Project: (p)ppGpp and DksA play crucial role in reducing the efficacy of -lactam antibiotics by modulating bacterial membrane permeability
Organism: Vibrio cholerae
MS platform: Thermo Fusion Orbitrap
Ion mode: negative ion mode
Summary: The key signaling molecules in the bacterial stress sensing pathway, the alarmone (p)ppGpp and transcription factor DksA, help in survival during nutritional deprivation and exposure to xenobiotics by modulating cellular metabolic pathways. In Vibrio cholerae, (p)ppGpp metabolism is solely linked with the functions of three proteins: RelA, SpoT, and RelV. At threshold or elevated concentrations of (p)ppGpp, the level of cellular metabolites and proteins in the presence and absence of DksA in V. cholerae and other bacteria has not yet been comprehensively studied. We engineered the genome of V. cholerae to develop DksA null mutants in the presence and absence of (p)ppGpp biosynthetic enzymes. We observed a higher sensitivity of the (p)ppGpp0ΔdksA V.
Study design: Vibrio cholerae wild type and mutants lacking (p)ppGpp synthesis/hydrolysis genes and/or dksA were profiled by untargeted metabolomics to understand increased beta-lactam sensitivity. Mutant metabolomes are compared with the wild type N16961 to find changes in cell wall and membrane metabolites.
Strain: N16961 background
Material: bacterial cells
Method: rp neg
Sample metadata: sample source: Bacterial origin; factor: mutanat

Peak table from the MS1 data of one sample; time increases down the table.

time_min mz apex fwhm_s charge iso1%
2.97 205.0354 7.2e3 14 - -
2.97 233.9469 5.7e3 73 - -
2.97 325.0655 5.4e3 12 - -
2.97 239.0675 4.9e3 11 - -
2.97 170.9442 4.3e3 27 - -
2.97 191.0092 3.8e3 7 - -
2.97 197.8522 3.5e3 28 - -
2.97 141.0192 3.4e3 41 - -
2.97 303.8963 3.2e3 11 - -
3.00 162.9823 1.9e4 11 - -
3.00 91.0141 1.4e4 41 - -
3.00 118.9924 1.1e4 11 - -
3.00 279.0601 7.7e3 14 - -
3.00 118.9324 3.2e3 21 - -
3.00 156.8947 3.2e3 32 - -
3.03 261.8925 2.0e4 9 - -
3.03 252.9968 1.9e4 9 - -
3.03 271.9212 1.2e4 7 - -
3.03 215.8869 1.1e4 9 - -
3.03 251.8637 1.0e4 9 - -
3.03 263.8896 9.8e3 9 - -
3.03 253.8607 9.7e3 7 - -
3.03 217.8840 9.0e3 7 - -
3.03 235.9445 8.8e3 9 - -
3.03 311.8750 8.6e3 9 - -
3.03 225.9157 7.9e3 12 - -
3.03 90.7731 6.2e3 27 - -
3.03 253.9552 5.4e3 7 - -
3.03 376.0666 5.1e3 19 - -
3.03 203.8444 5.0e3 73 - -
3.03 222.8299 4.9e3 78 - -
3.03 331.9326 3.9e3 7 - -
3.03 214.8926 3.9e3 53 - -
3.03 273.9185 3.8e3 7 - -
3.03 154.9281 3.3e3 55 - -
3.03 140.0352 3.3e3 19 - -
3.03 159.8867 3.1e3 16 - -
3.03 296.9477 2.7e3 23 - -
3.06 281.9502 1.3e4 9 - -
3.06 91.2348 6.3e3 44 - -
3.06 350.0761 6.1e3 14 - -
3.06 186.9294 5.8e3 120 - -
3.06 313.8722 3.7e3 7 - -
3.06 191.9296 3.6e3 64 - -
3.06 172.0978 3.0e3 27 - -
3.06 340.9933 2.8e3 14 - -
3.09 633.1271 2.4e4 21 1 23
3.09 245.8950 1.4e4 51 - -
3.09 246.0621 8.7e3 9 - -
3.09 162.0421 8.6e3 9 - -
3.09 655.1092 8.6e3 11 - -
3.09 357.8730 4.3e3 51 - -
3.09 246.8645 4.2e3 74 - -
3.09 507.8760 4.2e3 48 - -
3.09 168.9489 4.2e3 67 - -
3.12 439.8886 8.3e3 67 - -
3.12 664.0566 5.6e3 21 - -
3.12 178.9489 5.3e3 55 - -
3.12 100.0038 5.2e3 55 - -
3.12 297.8274 4.1e3 18 - -
3.12 282.8802 4.0e3 19 - -
3.12 106.9435 3.0e3 27 - -
3.15 163.8973 9.3e3 81 - -
3.15 163.9287 6.4e3 97 - -
3.15 391.8879 4.2e3 39 - -
3.15 420.8688 4.2e3 39 - -
3.15 163.9134 3.1e3 16 - -
3.15 677.0908 3.0e3 11 - -
3.18 218.0493 1.3e4 9 - -
3.18 130.9835 1.1e4 83 - -
3.18 275.9062 1.0e4 97 - -
3.18 337.0446 9.5e3 12 - -
3.18 375.8437 6.0e3 127 - -
3.18 169.8336 5.6e3 55 - -
3.18 199.0724 5.2e3 11 - -
3.18 262.9119 4.8e3 92 - -
3.18 350.8584 3.9e3 57 - -
3.18 330.8993 3.4e3 71 - -
3.21 82.9717 3.4e4 14 - -
3.21 148.9496 5.7e3 133 - -
3.21 403.8787 4.5e3 42 - -
3.21 186.9340 3.9e3 65 - -
3.21 410.8125 3.9e3 11 - -
3.21 263.8558 3.8e3 12 - -
3.21 143.1076 3.2e3 27 - -
3.21 179.8418 2.7e3 14 - -
3.21 209.9269 2.6e3 23 - -
3.24 90.9927 1.3e4 14 - -
3.24 259.9338 1.0e4 97 - -
3.24 416.8469 7.3e3 78 - -
3.24 421.8837 7.2e3 83 - -
3.24 388.8913 6.5e3 85 - -
3.24 343.8937 6.3e3 65 - -
3.24 511.8533 6.1e3 23 - -
3.24 395.9087 5.8e3 57 - -
3.24 343.9062 4.1e3 42 - -
3.24 161.8756 3.9e3 28 - -
3.24 141.0192 3.4e3 12 - -
3.24 479.8686 3.2e3 34 - -
3.24 304.9140 3.2e3 25 - -
